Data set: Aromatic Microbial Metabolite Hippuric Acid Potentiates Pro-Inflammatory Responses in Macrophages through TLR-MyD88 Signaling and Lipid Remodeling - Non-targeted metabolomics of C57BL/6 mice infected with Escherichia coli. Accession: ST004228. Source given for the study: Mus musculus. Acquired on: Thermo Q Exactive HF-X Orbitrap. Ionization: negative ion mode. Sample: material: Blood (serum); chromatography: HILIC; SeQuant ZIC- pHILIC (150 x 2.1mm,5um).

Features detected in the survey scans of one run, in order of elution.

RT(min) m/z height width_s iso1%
7.23 198.0607 1.6e5 38 -
7.23 361.9747 1.5e5 28 -
7.23 434.8929 1.3e5 28 -
7.25 94.9251 3.0e6 5 -
7.25 134.8946 2.9e6 16 -
7.25 112.9855 1.6e6 6 -
7.25 72.9431 1.3e6 12 -
7.25 162.8424 1.0e6 36 -
7.25 197.9579 4.7e5 32 -
7.25 259.9208 3.8e5 33 -
7.25 251.9453 3.3e5 32 -
7.25 205.0749 2.7e5 26 -
7.25 439.8760 2.4e5 30 -
7.25 78.9590 2.1e5 33 -
7.25 379.9091 2.0e5 26 -
7.25 158.0621 1.9e5 10 -
7.25 168.0335 1.4e5 7 -
7.25 442.8688 1.0e5 37 -
7.25 365.9685 9.3e4 34 -
7.25 484.8797 9.2e4 19 -
7.27 122.0854 1.9e6 7 -
7.27 247.0606 5.2e5 44 11
7.27 110.8989 2.1e5 27 -
7.27 302.9280 2.0e5 29 -
7.27 358.9126 1.3e5 19 -
7.27 164.9839 9.4e4 12 -
7.29 70.9461 1.6e6 15 -
7.29 89.0244 1.4e6 8 -
7.29 108.9019 2.4e5 33 -
7.29 146.8634 1.6e5 27 -
7.29 355.9190 1.4e5 27 -
7.29 518.8499 1.3e5 29 -
7.29 200.9511 1.2e5 24 -
7.29 96.9520 9.9e4 37 -
7.29 174.9642 9.4e4 27 -
7.31 143.1076 4.4e6 5 -
7.31 196.0649 2.8e6 10 -
7.31 98.9687 3.3e5 14 -
7.31 97.2484 1.3e5 30 -
7.31 301.9318 1.2e5 28 -
7.31 136.8628 1.2e5 5 -
7.33 80.9748 3.9e5 35 -
7.33 82.9719 1.5e5 23 -
7.35 174.9566 1.3e6 26 -
7.35 98.9736 7.0e5 5 -
7.35 142.9728 2.5e5 11 -
7.35 140.9758 2.3e5 12 -
7.35 125.9462 1.3e5 9 -
7.35 89.9697 1.1e5 21 -
7.35 381.9054 1.1e5 34 -
7.35 96.9524 1.0e5 17 -
7.35 123.9491 9.5e4 8 -
7.36 72.9431 1.8e6 9 -
7.36 97.9731 1.1e6 29 -
7.36 132.9462 2.9e5 26 -
7.36 87.9726 1.8e5 18 -
7.36 81.9701 1.4e5 14 -
7.36 193.9791 1.2e5 11 -
7.36 128.8921 1.0e5 21 -
7.38 70.9460 2.0e6 7 -
7.38 74.9401 3.0e5 17 -
7.38 156.9460 2.8e5 30 -
7.38 195.9761 1.5e5 14 -
7.38 144.9698 1.2e5 14 -
7.38 88.0040 1.2e5 59 -
7.38 156.0465 1.0e5 7 -
7.40 112.9855 1.5e6 8 -
7.40 96.9636 3.1e5 8 -
7.40 130.8892 1.1e5 18 -
7.42 120.0697 1.2e6 7 -
7.42 76.9700 7.0e5 9 -
7.42 150.8866 2.0e5 36 -
7.44 115.0764 5.1e6 3 -
7.44 130.9572 4.3e6 6 -
7.44 196.0649 2.4e6 7 -
7.44 132.9542 1.6e6 6 -
7.44 164.8395 1.1e6 33 -
7.44 163.8403 4.4e5 44 -
7.44 98.9685 3.2e5 26 -
7.44 289.9086 2.9e5 16 -
7.44 94.9902 1.9e5 8 -
7.44 234.9214 1.9e5 30 -
7.44 417.1799 1.2e5 5 -
7.44 137.8918 1.1e5 44 -
7.46 157.1233 5.6e6 12 -
7.46 143.1076 5.4e6 8 -
7.46 134.8946 3.9e6 9 -
7.46 129.0920 2.8e6 5 -
7.46 170.9969 1.4e6 5 -
7.46 136.8916 1.1e6 48 -
7.46 242.1035 4.9e5 21 15
7.46 135.8947 3.7e5 45 -
7.46 195.8108 1.8e5 8 -
7.46 270.8985 1.2e5 35 -
7.46 201.0769 1.2e5 11 -
7.48 120.0698 1.4e6 7 -
7.48 115.0400 1.0e6 45 8
7.48 154.0370 6.0e5 27 -
7.48 140.0716 3.1e5 59 -
7.48 166.0512 3.1e5 17 21
7.48 189.0768 2.9e5 47 -
7.48 268.9015 2.8e5 17 -
7.48 244.1191 2.5e5 56 -
7.48 197.8079 2.3e5 10 -
7.48 215.0562 2.0e5 88 -
7.48 80.9168 1.4e5 15 -
7.48 229.0718 1.3e5 62 -
7.48 167.0350 1.0e5 98 -
7.50 84.0091 1.6e6 6 -
7.50 215.0926 1.1e5 53 -
7.51 73.0295 3.2e6 11 -
7.51 129.0921 3.0e6 7 -
7.51 89.0244 1.6e6 20 -
7.51 137.9866 3.5e5 76 14
7.51 394.8572 1.4e5 9 -
7.51 226.0101 1.1e5 9 -
7.51 212.0849 1.1e5 6 -
7.51 78.9189 9.6e4 16 -
7.51 79.9573 9.0e4 12 -
7.53 121.0294 5.2e6 29 -
7.53 224.0131 2.5e5 15 -
7.53 254.8821 1.8e5 16 -
7.55 252.9244 1.5e5 17 -
7.57 84.0091 1.8e6 9 -
7.57 95.9802 1.2e6 56 -
7.59 96.9772 7.7e5 12 -
7.59 252.8842 1.2e5 17 -
7.61 93.0346 5.7e6 8 -
7.61 87.0451 4.5e6 21 -
7.61 194.9059 3.0e6 14 -
7.61 75.0087 1.2e6 17 -
7.61 76.9700 1.1e6 11 -
7.61 166.0521 2.5e5 12 -
7.61 96.9847 2.2e5 118 -
7.61 250.9450 1.2e5 16 -
7.63 184.0615 1.9e5 56 -
7.65 121.0294 5.1e6 8 -
7.67 167.0576 4.9e5 77 -
7.67 167.8367 1.6e5 23 -
7.67 94.9915 1.2e5 8 -
7.68 101.0244 8.9e5 17 -
7.68 170.8332 1.9e5 28 -
7.68 79.9573 9.8e4 10 -
7.70 87.0451 4.6e6 3 -
7.70 73.0295 3.2e6 32 -
7.70 84.0091 1.7e6 7 -
7.70 165.0193 5.6e5 15 9
7.70 173.0819 1.7e5 29 -
7.70 169.8336 1.5e5 10 -
7.72 93.0346 5.8e6 24 -
7.72 89.0244 1.5e6 28 -
7.72 76.9700 1.3e6 14 -
7.72 115.0400 1.1e6 59 -
7.72 167.1418 1.8e5 10 -
7.72 125.9002 1.2e5 61 -
7.74 93.0013 9.9e5 5 -
7.74 154.9473 8.3e5 24 -
7.74 168.0501 4.7e5 70 -
7.74 336.2162 2.1e5 12 -
7.74 141.0169 1.1e5 11 -
7.74 172.8302 1.1e5 28 -
7.76 231.1548 2.8e6 11 7
7.76 75.0087 1.1e6 8 -
7.76 101.0243 1.0e6 10 6
7.76 205.1311 5.6e5 11 9
7.76 290.0681 1.6e5 10 -
7.78 121.0294 5.1e6 20 -
7.78 152.1199 5.1e5 11 -
7.78 168.8362 1.3e5 28 -
7.78 158.9830 1.0e5 11 -
7.78 167.0537 9.0e4 14 -
7.80 129.0921 3.1e6 11 -
7.80 93.0013 9.8e5 28 -
7.80 147.0298 3.2e5 25 -
7.82 157.0506 2.1e5 121 -
7.85 171.1391 2.2e6 58 -
7.85 360.2558 2.2e5 9 -
7.87 87.0451 4.3e6 11 -
7.87 170.9969 1.2e6 7 -
7.87 269.9415 1.1e5 26 -
7.87 250.0496 1.1e5 9 -
7.91 143.1077 5.7e6 16 -
7.91 401.1818 1.2e6 10 7
7.91 212.0758 6.7e5 11 -
7.91 189.0905 6.5e5 11 -
7.91 252.0684 1.1e5 12 -
7.91 172.0702 9.5e4 11 -
7.93 96.9697 4.4e6 7 -
7.95 364.0593 2.7e6 11 9
7.95 170.9968 1.2e6 5 4
7.95 123.9019 2.9e5 55 -
7.95 379.1374 2.1e5 12 -
7.95 363.0560 1.7e5 12 -
7.95 94.9883 1.2e5 28 -
7.97 157.1233 5.7e6 8 -
7.97 87.0451 4.4e6 10 -
7.97 129.0920 3.1e6 9 -
7.97 442.0367 2.5e5 12 18
7.97 170.0524 9.7e4 7 -
7.98 116.9285 2.1e6 21 -
7.98 79.9573 9.8e4 34 -
7.98 424.0262 9.1e4 12 -
8.00 313.9311 9.8e4 72 -
8.02 170.9969 1.2e6 10 4
8.02 96.9773 8.9e5 25 -
8.02 362.0582 1.0e5 70 -
8.04 112.9856 1.1e6 53 -
8.04 102.0560 8.0e5 71 -
8.04 377.1423 1.9e5 63 -
8.06 157.1233 5.7e6 8 -
8.06 154.9473 2.2e6 17 -
8.06 76.9700 1.4e6 14 -
8.06 75.0087 1.2e6 32 -
8.06 147.0298 3.9e5 19 -
8.06 343.0635 2.2e5 41 -
8.06 181.0718 9.4e4 11 -
8.08 121.0295 5.1e6 9 -
8.08 84.0091 1.9e6 21 -
8.08 95.9801 1.3e6 21 -
8.08 96.9774 9.9e5 7 -
8.08 237.0915 1.5e5 74 -
8.10 115.0764 5.8e6 28 -
8.10 116.9285 2.6e6 8 -
8.10 174.0770 1.6e5 44 -
8.10 172.9673 1.4e5 16 -
8.12 187.0612 1.5e5 93 -
8.15 138.0197 5.6e6 7 -
8.15 76.9700 1.3e6 7 -
8.17 173.9574 1.4e6 18 -
8.17 235.9536 2.8e5 85 -
8.17 443.0282 1.5e5 8 -
8.17 172.9534 1.2e5 17 -
8.17 362.0017 1.0e5 36 -
8.19 73.0295 2.9e6 7 -
8.19 129.0921 2.8e6 8 -
8.19 416.8730 1.9e5 68 -
8.19 352.8582 1.6e5 66 -
8.21 157.1234 5.5e6 6 -
8.21 143.1077 5.1e6 6 -
8.21 121.0294 4.8e6 5 -
8.21 116.9285 2.6e6 6 -
8.21 216.0877 1.5e5 87 -
8.23 288.0580 1.1e5 31 -
8.25 84.0091 1.9e6 11 -
8.25 470.0092 1.9e5 46 -
8.27 196.9386 1.4e5 29 -
8.29 157.1234 5.6e6 5 -
8.29 129.0921 2.9e6 8 -
8.29 76.9700 1.3e6 9 -
8.29 406.9025 2.6e5 69 25
8.29 250.0367 1.7e5 42 -
8.29 355.0981 1.1e5 33 -
8.29 349.2056 9.5e4 49 -
8.31 121.0294 4.8e6 15 -
8.31 96.9697 1.8e6 7 -
8.31 396.8652 1.4e6 74 -
8.31 89.0244 1.3e6 9 -
8.31 474.8428 1.3e6 67 34
8.31 170.9969 1.1e6 43 -
8.31 93.0013 1.0e6 16 -
8.31 335.9022 5.8e5 84 -
8.31 473.8464 3.1e5 72 -
8.31 206.0468 2.7e5 67 -
8.31 413.8796 2.5e5 68 -
8.31 250.9450 2.3e5 58 -
8.31 534.8099 2.2e5 66 -
8.31 312.8913 1.9e5 69 -
8.31 552.8207 1.8e5 54 -
8.31 492.8535 1.5e5 24 -
8.31 529.9761 1.2e5 46 -
8.32 143.1075 5.3e6 9 -
8.32 311.9017 3.4e5 67 -
8.32 155.9469 2.0e5 68 -
8.32 412.8250 1.9e5 69 38
8.34 366.0352 1.9e5 50 -
8.34 165.0921 9.1e4 44 -
8.36 116.9285 2.9e6 9 -
8.36 95.9801 1.3e6 19 -
8.36 397.8649 4.0e5 74 -
8.36 484.8800 1.3e5 63 -
8.36 307.9930 1.3e5 11 -
8.36 394.9758 1.1e5 7 -
8.36 196.9046 1.0e5 59 -
8.38 73.0295 3.0e6 27 -
8.38 154.9474 2.3e6 16 -
8.38 310.9022 1.7e6 65 -
8.38 173.9574 1.5e6 16 -
8.38 292.8916 1.3e6 67 -
8.38 174.9548 7.7e5 59 -
8.38 221.0104 5.6e5 11 -
8.38 411.0899 4.4e5 75 -
8.38 252.9244 4.1e5 76 -
8.38 312.8996 2.6e5 67 -
8.38 94.9831 1.7e5 6 -
8.38 456.8321 1.1e5 33 -
8.40 101.0607 5.8e6 6 -
8.40 87.0451 4.4e6 16 -
8.40 96.9774 8.3e5 8 -
8.40 194.9398 5.1e5 51 -
8.40 346.8661 9.5e4 19 -
8.40 178.9630 8.9e4 66 -
8.42 157.1233 5.7e6 34 -
8.42 75.0087 9.7e5 12 -
8.42 370.8689 7.7e5 63 -
8.42 395.8689 3.6e5 74 -
8.42 276.0212 2.7e5 33 -
8.42 174.8987 2.6e5 26 -
8.42 250.8783 2.0e5 23 -
8.42 252.8762 1.6e5 24 -
8.44 172.9008 2.7e5 20 -
8.44 330.8535 2.2e5 25 -
8.44 328.8556 1.9e5 31 -
8.44 174.9619 1.9e5 37 -
8.46 89.0244 1.4e6 10 -
8.46 348.8642 1.1e5 20 -
8.48 116.9285 2.5e6 11 -
8.48 123.0614 1.1e6 3 -
8.48 430.8356 2.2e5 68 -
8.48 172.9536 1.3e5 32 -
8.49 93.0346 5.2e6 12 -
8.49 76.9701 1.2e6 5 -
8.49 299.0538 4.1e5 10 12
8.51 156.0666 1.1e5 50 -
8.53 95.9801 1.3e6 5 -
8.53 147.0298 4.7e5 33 -
8.55 156.9460 4.5e5 60 -
8.55 95.9760 2.8e5 83 -
8.55 294.0370 1.4e5 19 -
8.55 312.1050 1.0e5 11 -
8.57 87.0452 4.2e6 17 -
8.57 129.0921 2.9e6 16 -
8.57 234.9138 2.5e5 72 -
8.57 334.1494 1.8e5 10 -
8.57 356.9935 1.4e5 11 -
8.57 284.9061 1.1e5 31 -
8.57 206.9287 1.0e5 18 -
8.57 77.0285 9.7e4 15 -
8.59 96.9774 9.4e5 14 -
8.59 375.0041 6.1e5 12 14
8.59 298.0262 3.6e5 11 17
8.59 293.8912 2.8e5 66 -
8.59 269.1121 2.4e5 9 -
8.59 299.0234 2.3e5 12 -
8.59 294.8888 1.9e5 57 -
8.59 296.0232 1.3e5 12 -
8.61 297.0267 3.8e6 12 -
8.61 122.0581 1.8e5 10 -
8.61 163.0539 1.1e5 14 -
8.63 305.0125 1.7e5 11 -
8.64 93.0346 5.5e6 12 -
8.64 76.9701 1.4e6 10 -
8.64 89.0245 1.3e6 6 -
8.64 535.8094 1.1e5 66 -
8.64 217.0037 1.0e5 25 -
8.66 115.0764 5.7e6 15 -
8.66 232.9248 3.3e6 45 -
8.66 95.9801 1.3e6 10 -
8.66 93.0013 9.5e5 19 -
8.66 172.9623 1.1e5 29 -
8.66 489.0673 1.1e5 76 -
8.66 319.0086 9.9e4 14 -
8.68 84.0091 1.9e6 26 -
8.68 311.1688 4.8e5 129 -
8.68 297.1530 1.9e5 86 -
8.68 372.8661 1.6e5 69 -
8.70 143.1077 5.7e6 34 -
8.70 93.0346 5.5e6 8 -
8.70 115.0400 9.1e5 20 -
8.72 154.9474 2.3e6 20 -
8.72 173.9574 1.5e6 20 13
8.72 89.0244 1.3e6 37 -
8.72 233.9243 4.8e5 83 -
8.72 80.9747 4.7e5 14 -
8.72 415.8757 2.9e5 71 -
8.72 371.8684 1.8e5 63 -
8.74 234.9235 3.8e5 48 -
8.74 135.9450 2.4e5 78 -
8.78 87.0451 4.2e6 10 -
8.78 158.9520 2.1e6 16 -
8.78 171.1391 1.8e6 7 -
8.78 76.9700 1.2e6 8 -
8.78 95.9801 1.2e6 28 -
8.78 414.8759 1.1e6 69 -
8.78 134.9731 3.4e5 72 -
8.78 496.8248 9.4e4 28 -
8.78 254.9068 9.4e4 53 -
8.78 329.1243 9.2e4 46 -
8.80 115.0764 5.5e6 5 -
8.80 129.0920 2.8e6 10 -
8.80 265.1480 4.5e5 135 -
8.80 137.9405 1.0e5 23 -
8.81 96.9697 1.4e6 9 -
8.81 325.1844 4.7e5 153 21
8.81 248.0801 1.0e5 10 -
8.83 92.0475 8.6e5 7 -
8.83 266.0128 3.7e5 10 -
8.83 330.9018 1.7e5 70 -
8.83 234.9324 1.0e5 54 -
8.85 156.9550 1.1e5 65 -
8.87 158.9519 2.1e6 6 -
